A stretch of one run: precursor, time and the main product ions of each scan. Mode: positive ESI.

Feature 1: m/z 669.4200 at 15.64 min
```
'217.147': 6
'311.103': 6
'323.022': 6
'353.245': 6
'381.302': 6
'383.171': 5
'397.164': 6
'482.440': 6
'507.351': 5
'581.406': 12
'584.274': 5
'595.422': 7
'606.126': 6
'609.448': 10
'611.330': 100
'625.555': 9
'629.455': 5
'651.464': 32
```

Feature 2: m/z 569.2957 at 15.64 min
```
'401.108': 23
'457.171': 100
'513.234': 11
```

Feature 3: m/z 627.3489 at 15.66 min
```
'121.102': 10
'143.924': 5
'147.018': 4
'190.783': 4
'239.768': 5
'286.051': 6
'347.312': 6
'387.104': 8
'411.981': 6
'426.350': 6
'469.330': 100
'484.955': 5
'508.142': 5
'519.131': 5
```

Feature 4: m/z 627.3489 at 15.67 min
```
'325.189': 5
'339.326': 4
'341.343': 4
'345.343': 13
'383.234': 3
'469.328': 100
'495.368': 4
'497.179': 5
'539.338': 6
'541.995': 5
'553.483': 7
'567.317': 17
'569.252': 8
'571.503': 4
'583.148': 5
'595.360': 4
'609.296': 17
'610.424': 8
```

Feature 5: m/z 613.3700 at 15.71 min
```
'444.182': 8
'445.185': 11
'499.242': 5
'500.245': 46
'501.248': 100
'556.308': 5
'557.310': 25
'613.376': 2
```

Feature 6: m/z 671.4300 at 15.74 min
```
'253.161': 5
'341.214': 5
'371.340': 6
'425.347': 5
'457.009': 5
'525.298': 5
'541.358': 9
'597.443': 9
'611.400': 33
'612.381': 100
'613.282': 33
'615.446': 5
'627.135': 10
'636.079': 5
'652.607': 13
'653.498': 21
'654.484': 17
'662.762': 5
```

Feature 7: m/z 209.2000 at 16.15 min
```
'113.131': 5
'123.111': 3
'124.107': 14
'135.158': 4
'138.128': 3
'139.134': 26
'140.161': 3
'149.066': 76
'151.113': 7
'163.211': 10
'167.081': 52
'167.923': 4
'173.143': 5
'177.114': 2
'181.035': 3
'191.047': 100
'192.186': 23
```

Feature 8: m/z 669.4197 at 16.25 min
```
'243.202': 5
'281.989': 6
'283.265': 9
'398.725': 7
'419.240': 5
'438.923': 5
'443.159': 6
'457.521': 5
'499.241': 100
'500.245': 42
'555.303': 90
'556.308': 47
'611.365': 24
'612.369': 21
'617.733': 6
```

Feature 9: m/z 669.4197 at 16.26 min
```
'555.331': 3
'609.310': 3
'611.358': 100
'612.396': 16
'613.428': 2
'653.535': 2
```

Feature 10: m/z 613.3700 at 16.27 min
```
'444.182': 7
'445.185': 9
'499.241': 5
'500.245': 47
'501.248': 100
'556.309': 5
'557.310': 28
'613.371': 2
```

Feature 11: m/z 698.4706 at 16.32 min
```
'93.115': 6
'181.137': 6
'187.853': 6
'211.211': 5
'228.059': 5
'271.241': 7
'332.823': 7
'484.270': 6
'499.239': 100
'525.749': 7
'546.975': 6
'555.302': 70
'569.217': 6
'611.370': 18
'628.637': 6
```

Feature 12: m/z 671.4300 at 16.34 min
```
'311.115': 5
'375.215': 7
'431.206': 8
'485.200': 5
'487.295': 14
'499.272': 3
'503.315': 6
'541.329': 17
'559.343': 42
'586.287': 8
'610.717': 5
'611.409': 20
'612.390': 100
'613.357': 29
'615.540': 14
'627.237': 5
'653.413': 20
'654.423': 6
```

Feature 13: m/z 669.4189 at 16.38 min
```
'311.273': 6
'323.160': 5
'343.248': 4
'365.007': 4
'395.097': 6
'455.323': 3
'555.752': 3
'571.359': 2
'581.343': 2
'595.320': 6
'610.460': 6
'611.416': 100
'613.483': 5
```

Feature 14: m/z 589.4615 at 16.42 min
```
'239.207': 2
'527.466': 2
'529.370': 4
'531.418': 100
'557.522': 2
'570.332': 3
'571.483': 10
'572.378': 3
```

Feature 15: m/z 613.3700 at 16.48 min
```
'444.182': 8
'445.184': 10
'499.242': 6
'500.244': 48
'501.248': 100
'556.307': 5
'557.310': 27
'613.375': 2
```

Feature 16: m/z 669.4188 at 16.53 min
```
'311.247': 22
'497.128': 19
'539.332': 34
'565.526': 23
'584.099': 25
'587.216': 19
'595.461': 26
'605.816': 26
'609.293': 38
'610.133': 24
'611.491': 100
'613.154': 21
'620.473': 19
'624.854': 26
'633.557': 19
'634.374': 25
'651.497': 60
'652.541': 36
```

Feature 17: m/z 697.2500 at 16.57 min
```
'311.332': 38
'495.305': 17
'507.330': 33
'567.440': 20
'599.425': 17
'609.221': 18
'612.053': 40
'636.375': 18
'637.275': 22
'638.552': 51
'639.447': 27
'653.065': 39
'653.793': 19
'661.263': 25
'665.600': 19
'672.042': 18
'679.151': 82
'680.350': 100
```

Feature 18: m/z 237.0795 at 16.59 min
```
'137.086': 1
'139.150': 1
'144.113': 1
'153.030': 2
'159.155': 1
'177.163': 5
'179.145': 4
'181.080': 1
'191.170': 5
'195.223': 2
'201.205': 2
'205.189': 2
'209.161': 1
'209.790': 1
'218.246': 2
'219.211': 20
'220.111': 5
'237.082': 100
```

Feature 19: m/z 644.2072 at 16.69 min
```
'207.058': 3
'223.065': 2
'237.062': 100
'311.080': 19
'355.093': 2
'371.092': 10
'385.079': 7
'459.271': 3
'626.464': 3
'627.434': 8
```

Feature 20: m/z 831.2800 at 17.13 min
```
'183.998': 11
'221.997': 12
'311.285': 10
'590.610': 10
'647.483': 7
'648.811': 7
'701.416': 8
'711.576': 26
'729.570': 23
'730.595': 10
'741.712': 7
'770.594': 25
'771.492': 100
'772.604': 23
'773.484': 9
'812.947': 16
'813.718': 18
'814.633': 8
```

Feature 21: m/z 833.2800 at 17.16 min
```
'184.071': 22
'221.164': 10
'269.207': 10
'355.080': 32
'495.074': 16
'683.834': 12
'703.312': 18
'731.519': 11
'747.829': 25
'748.583': 16
'751.306': 13
'771.525': 11
'772.553': 15
'773.456': 50
'797.447': 16
'814.955': 45
'815.725': 100
'816.611': 50
```

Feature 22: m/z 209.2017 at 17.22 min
```
'108.997': 3
'113.145': 5
'121.132': 4
'124.149': 5
'135.104': 5
'139.151': 35
'140.096': 3
'149.041': 59
'152.060': 21
'153.187': 12
'165.196': 5
'167.133': 33
'177.203': 4
'182.202': 43
'191.073': 100
'192.165': 20
'206.162': 3
```

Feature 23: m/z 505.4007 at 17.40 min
```
'137.133': 4
'277.290': 4
'400.981': 5
'404.679': 8
'421.274': 4
'429.448': 4
'445.295': 17
'446.262': 4
'447.249': 13
'449.525': 7
'469.467': 11
'470.371': 5
'473.484': 7
'487.424': 53
'488.284': 32
'488.971': 11
'497.034': 100
'499.715': 4
```

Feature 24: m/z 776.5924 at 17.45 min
```
'340.101': 19
'448.401': 100
'492.393': 24
'557.463': 24
'558.337': 65
'590.823': 13
'591.481': 17
'596.608': 28
'715.573': 14
'716.534': 18
'717.602': 26
'718.600': 43
'732.477': 12
'740.469': 22
'741.580': 17
'758.708': 28
'759.591': 72
'767.107': 22
```

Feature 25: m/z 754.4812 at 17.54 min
```
'219.175': 18
'236.238': 6
'264.269': 10
'318.146': 100
'574.557': 2
```

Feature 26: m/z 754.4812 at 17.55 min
```
'318.136': 32
'536.281': 100
'574.560': 26
'576.645': 3
'592.581': 13
```

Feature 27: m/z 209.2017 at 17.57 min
```
'100.106': 17
'109.114': 3
'113.098': 4
'121.140': 4
'124.151': 9
'135.173': 3
'138.091': 4
'139.058': 34
'149.128': 62
'151.199': 4
'152.150': 30
'167.122': 47
'173.089': 5
'177.136': 3
'181.204': 9
'182.185': 65
'191.133': 100
'192.114': 13
```

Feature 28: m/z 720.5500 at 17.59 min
```
'184.028': 100
'185.035': 32
'186.096': 11
'563.333': 3
'596.568': 4
'622.392': 3
'635.372': 7
'639.374': 3
'659.644': 4
'660.671': 8
'661.638': 5
'662.765': 5
'675.338': 3
'677.154': 3
'684.541': 3
'685.562': 5
'702.511': 13
'703.520': 5
```

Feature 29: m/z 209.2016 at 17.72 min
```
'109.134': 3
'113.084': 5
'123.144': 2
'133.153': 3
'139.156': 23
'149.089': 61
'151.089': 11
'153.183': 10
'163.198': 12
'167.115': 37
'168.216': 5
'173.152': 2
'182.227': 59
'190.190': 2
'191.092': 100
```

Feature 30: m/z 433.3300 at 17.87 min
```
'85.117': 35
'127.084': 62
'141.088': 81
'149.074': 17
'223.197': 8
'275.100': 100
'287.981': 6
'289.126': 89
'293.194': 24
'307.207': 20
'321.044': 9
'323.036': 6
'345.288': 4
'373.321': 11
'397.361': 4
'401.454': 11
'415.270': 28
'416.232': 18
```

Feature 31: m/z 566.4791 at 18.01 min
```
'255.234': 47
'437.262': 100
'548.788': 9
'549.490': 35
```

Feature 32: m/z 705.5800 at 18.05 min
```
'184.074': 100
'185.077': 26
'186.078': 10
```

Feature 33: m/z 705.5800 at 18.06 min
```
'184.086': 100
'185.062': 25
'186.069': 9
'686.727': 5
'687.674': 11
```

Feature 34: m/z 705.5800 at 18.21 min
```
'184.074': 100
'185.077': 29
'186.078': 12
```

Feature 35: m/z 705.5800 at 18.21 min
```
'184.035': 100
'185.040': 27
'186.074': 11
'686.644': 6
'687.640': 11
'705.582': 4
```

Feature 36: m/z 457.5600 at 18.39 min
```
'120.999': 100
'122.039': 3
'439.289': 5
```

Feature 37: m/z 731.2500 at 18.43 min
```
'184.045': 56
'185.013': 9
'237.038': 9
'238.021': 4
'681.360': 19
'682.164': 100
'712.595': 7
'713.571': 2
```

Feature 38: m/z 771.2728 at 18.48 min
```
'106.032': 6
'162.956': 100
'176.014': 5
'183.180': 5
'184.074': 70
'348.201': 6
'414.738': 6
'490.051': 6
'511.291': 7
'549.496': 12
'645.327': 6
'711.431': 30
'712.436': 11
'715.244': 7
'716.272': 6
```

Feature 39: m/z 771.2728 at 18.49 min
```
'590.590': 2
'710.538': 2
'711.429': 100
'712.429': 53
```

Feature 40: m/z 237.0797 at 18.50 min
```
'104.132': 29
'135.114': 5
'140.164': 5
'171.107': 5
'175.114': 8
'177.059': 16
'179.179': 16
'181.142': 4
'190.995': 6
'193.176': 3
'195.070': 10
'205.109': 4
'209.205': 6
'219.118': 100
'220.174': 9
```

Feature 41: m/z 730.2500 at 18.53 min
```
'184.031': 18
'237.085': 10
'681.178': 100
```

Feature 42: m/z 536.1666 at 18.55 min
```
'147.066': 15
'149.045': 43
'167.056': 5
'221.085': 13
'223.064': 10
'225.044': 3
'239.096': 3
'281.052': 100
'299.063': 60
'326.967': 12
'341.019': 15
'344.977': 15
'355.071': 3
'359.030': 10
'415.038': 47
'503.110': 3
```

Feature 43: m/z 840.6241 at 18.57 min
```
'476.396': 4
'478.367': 10
'526.332': 26
'584.250': 3
'655.484': 46
'755.495': 100
'756.360': 3
'758.600': 5
'780.625': 11
'781.507': 14
'782.547': 64
'784.483': 9
'804.594': 8
'805.567': 7
'806.657': 4
'808.631': 7
'822.680': 3
'832.017': 3
```

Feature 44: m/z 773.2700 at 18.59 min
```
'195.149': 7
'237.165': 8
'469.389': 8
'517.212': 12
'541.907': 15
'549.264': 10
'639.419': 8
'648.579': 8
'649.738': 34
'668.637': 8
'713.439': 72
'714.500': 100
'715.122': 11
'717.378': 9
'738.567': 8
'743.322': 8
'755.862': 57
'756.697': 61
```

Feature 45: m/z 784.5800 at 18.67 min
```
'184.004': 100
'185.028': 26
'186.057': 10
```

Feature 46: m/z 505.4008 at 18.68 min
```
'222.895': 7
'281.149': 10
'282.136': 6
'283.096': 17
'321.212': 6
'411.326': 9
'417.067': 15
'421.272': 6
'431.258': 7
'445.288': 18
'447.303': 15
'449.519': 7
'469.417': 8
'470.387': 7
'473.518': 9
'487.385': 38
'488.244': 44
'497.030': 100
```

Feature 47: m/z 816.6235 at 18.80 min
```
'478.465': 14
'502.285': 51
'552.730': 5
'560.193': 5
'631.609': 10
'633.606': 5
'674.243': 6
'688.630': 11
'711.598': 4
'757.616': 21
'758.583': 100
'780.637': 29
'781.483': 12
'796.728': 8
'797.615': 7
'798.681': 16
'799.608': 61
'807.411': 5
```

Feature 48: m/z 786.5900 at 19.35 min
```
'184.065': 100
'185.065': 25
'186.043': 10
'727.597': 6
```

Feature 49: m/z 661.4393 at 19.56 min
```
'493.252': 24
'549.315': 83
'605.378': 100
'661.440': 49
```

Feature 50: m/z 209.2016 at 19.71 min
```
'68.902': 2
'111.117': 3
'113.032': 5
'121.159': 2
'123.144': 4
'135.102': 7
'137.085': 2
'149.028': 65
'151.156': 11
'163.143': 10
'167.014': 56
'168.029': 4
'181.163': 10
'182.217': 66
'191.040': 100
'192.164': 23
```

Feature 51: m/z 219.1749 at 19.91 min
```
'82.106': 8
'83.093': 5
'121.136': 7
'125.071': 3
'147.075': 9
'149.178': 13
'159.160': 64
'160.185': 8
'161.105': 12
'163.129': 30
'175.128': 18
'175.910': 6
'177.097': 40
'178.036': 22
'191.198': 32
'201.147': 100
'203.235': 79
```

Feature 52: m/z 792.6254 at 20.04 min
```
'104.107': 32
'125.000': 4
'146.844': 2
'184.074': 100
'214.774': 2
'218.973': 2
'262.254': 17
'466.172': 3
'469.238': 3
'478.329': 13
'479.333': 3
'646.795': 3
'651.574': 3
'657.231': 3
'717.503': 3
'733.514': 3
'772.158': 3
'774.590': 8
```

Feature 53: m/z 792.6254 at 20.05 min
```
'184.023': 10
'262.294': 8
'478.352': 25
'479.339': 6
'554.422': 2
'612.633': 20
'614.732': 4
'630.635': 4
'651.499': 13
'663.867': 12
'664.546': 2
'665.201': 2
'733.613': 10
'734.680': 63
'756.685': 3
'774.607': 100
'775.723': 2
'783.787': 5
```

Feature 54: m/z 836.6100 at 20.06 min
```
'184.046': 100
'185.060': 18
'186.054': 6
'478.377': 6
'479.333': 4
'579.367': 5
'580.289': 6
'776.682': 3
```

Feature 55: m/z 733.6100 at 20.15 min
```
'184.074': 100
'185.077': 23
'186.078': 10
```

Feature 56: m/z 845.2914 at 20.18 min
```
'478.369': 59
'479.342': 20
'480.302': 8
'504.342': 84
'505.357': 10
'588.427': 25
'589.535': 16
'760.662': 74
'774.610': 56
'782.732': 20
'784.598': 100
'785.558': 33
'788.304': 20
'789.461': 15
'798.667': 14
'799.589': 7
'812.824': 7
'815.188': 31
```

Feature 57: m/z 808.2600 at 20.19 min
```
'146.983': 2
'163.061': 3
'184.073': 5
'223.064': 3
'237.080': 100
'238.081': 44
'239.077': 61
'240.078': 14
'241.074': 6
'264.269': 11
'265.273': 5
'311.098': 3
'312.099': 3
'313.096': 5
'625.534': 2
```

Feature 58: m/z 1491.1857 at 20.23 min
```
'731.603': 48
'745.592': 3
'760.577': 65
'774.598': 8
'943.642': 100
```

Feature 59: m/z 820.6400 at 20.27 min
```
'125.000': 2
'146.982': 10
'184.074': 100
'478.330': 5
'504.348': 5
'577.521': 11
'599.504': 10
'602.315': 3
'723.498': 8
'739.455': 2
'782.568': 6
'798.536': 9
```

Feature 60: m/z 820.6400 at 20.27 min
```
'184.065': 15
'504.552': 2
'761.564': 10
'762.708': 29
'782.671': 100
'783.745': 28
'803.589': 3
```

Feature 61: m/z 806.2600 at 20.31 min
```
'163.061': 3
'184.074': 8
'223.064': 2
'237.080': 100
'238.081': 23
'239.077': 26
'264.269': 9
'311.097': 4
'313.094': 3
```

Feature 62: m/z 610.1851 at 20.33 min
```
'147.066': 4
'149.045': 14
'221.085': 31
'239.096': 8
'267.000': 12
'281.052': 22
'285.011': 20
'299.063': 12
'326.967': 3
'344.978': 4
'355.071': 100
'400.986': 15
'415.038': 10
'418.997': 4
```

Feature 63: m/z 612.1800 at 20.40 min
```
'149.045': 22
'221.085': 32
'222.086': 9
'223.082': 14
'239.095': 9
'267.000': 11
'268.997': 8
'281.052': 16
'283.050': 12
'285.010': 19
'287.008': 14
'299.063': 9
'301.060': 11
'355.071': 60
'356.071': 37
'357.069': 100
'402.983': 20
'417.036': 12
```

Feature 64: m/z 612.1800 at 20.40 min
```
'221.142': 5
'222.193': 2
'223.107': 2
'281.063': 4
'283.048': 4
'355.103': 59
'356.127': 38
'357.089': 100
'371.120': 3
'372.251': 3
'373.158': 5
'417.072': 2
'556.390': 2
'579.166': 9
'594.755': 3
'595.419': 10
```

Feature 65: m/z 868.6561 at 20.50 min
```
'146.982': 81
'188.771': 23
'194.862': 22
'504.348': 100
'506.362': 33
'526.331': 83
'583.829': 24
'596.025': 23
'600.507': 46
'603.540': 47
'603.986': 22
'609.845': 24
'625.520': 64
'662.708': 22
'686.140': 22
'724.502': 66
'749.493': 32
'808.573': 43
```

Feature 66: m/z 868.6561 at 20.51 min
```
'255.196': 4
'504.436': 10
'506.507': 4
'526.359': 11
'586.390': 5
'783.610': 39
'808.695': 39
'809.638': 15
'810.617': 100
'816.570': 2
'832.701': 6
'833.824': 4
'849.724': 2
'850.794': 4
'851.674': 3
'868.647': 76
```

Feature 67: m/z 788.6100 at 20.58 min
```
'184.039': 100
'185.042': 25
'186.027': 10
'729.658': 6
'730.676': 5
'771.634': 5
```

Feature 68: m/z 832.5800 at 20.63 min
```
'146.982': 22
'341.306': 3
'489.240': 3
'627.537': 12
'649.518': 100
'773.512': 42
'832.586': 20
```

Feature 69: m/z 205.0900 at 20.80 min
```
'103.011': 6
'114.049': 6
'116.887': 7
'135.080': 8
'135.118': 7
'146.065': 7
'159.117': 16
'163.113': 12
'177.092': 15
'177.128': 13
'182.892': 7
'205.087': 100
```

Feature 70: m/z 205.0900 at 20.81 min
```
'109.077': 3
'134.170': 7
'144.007': 6
'145.101': 27
'149.074': 100
'159.164': 7
'161.198': 14
'163.119': 31
'164.081': 33
'187.180': 56
'188.107': 5
'202.097': 9
```

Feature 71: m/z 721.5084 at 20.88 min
```
'109.056': 9
'133.086': 31
'184.074': 100
'185.077': 11
'198.091': 17
'203.948': 12
'247.206': 28
'283.267': 15
'291.231': 25
'356.028': 9
'495.276': 24
'551.329': 52
'607.394': 38
'680.553': 9
```

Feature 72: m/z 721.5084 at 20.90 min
```
'184.120': 51
'198.103': 13
'283.214': 26
'284.250': 14
'575.662': 13
'591.393': 22
'596.599': 27
'597.577': 19
'633.396': 20
'636.323': 17
'637.019': 17
'661.394': 46
'663.510': 100
'689.659': 17
'703.429': 74
'704.600': 49
'705.589': 68
'712.328': 16
```

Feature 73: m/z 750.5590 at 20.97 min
```
'124.999': 2
'184.074': 100
'185.077': 20
'186.078': 7
'495.258': 2
'551.322': 4
```

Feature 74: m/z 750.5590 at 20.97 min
```
'184.041': 100
'185.022': 15
'186.130': 6
'625.654': 4
'626.594': 8
'652.253': 4
'663.458': 28
'664.369': 2
'703.662': 2
'732.500': 4
'733.775': 4
```

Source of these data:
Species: Homo sapiens
Mass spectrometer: LTQ Velos ETD
Study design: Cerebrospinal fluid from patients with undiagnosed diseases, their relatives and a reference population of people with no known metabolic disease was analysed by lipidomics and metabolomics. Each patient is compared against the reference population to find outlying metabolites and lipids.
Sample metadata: material: cerebrospinal fluid; clinical group: reference population, no known metabolic disease; method: LC-MS/MS lipidomics, positive mode
Project: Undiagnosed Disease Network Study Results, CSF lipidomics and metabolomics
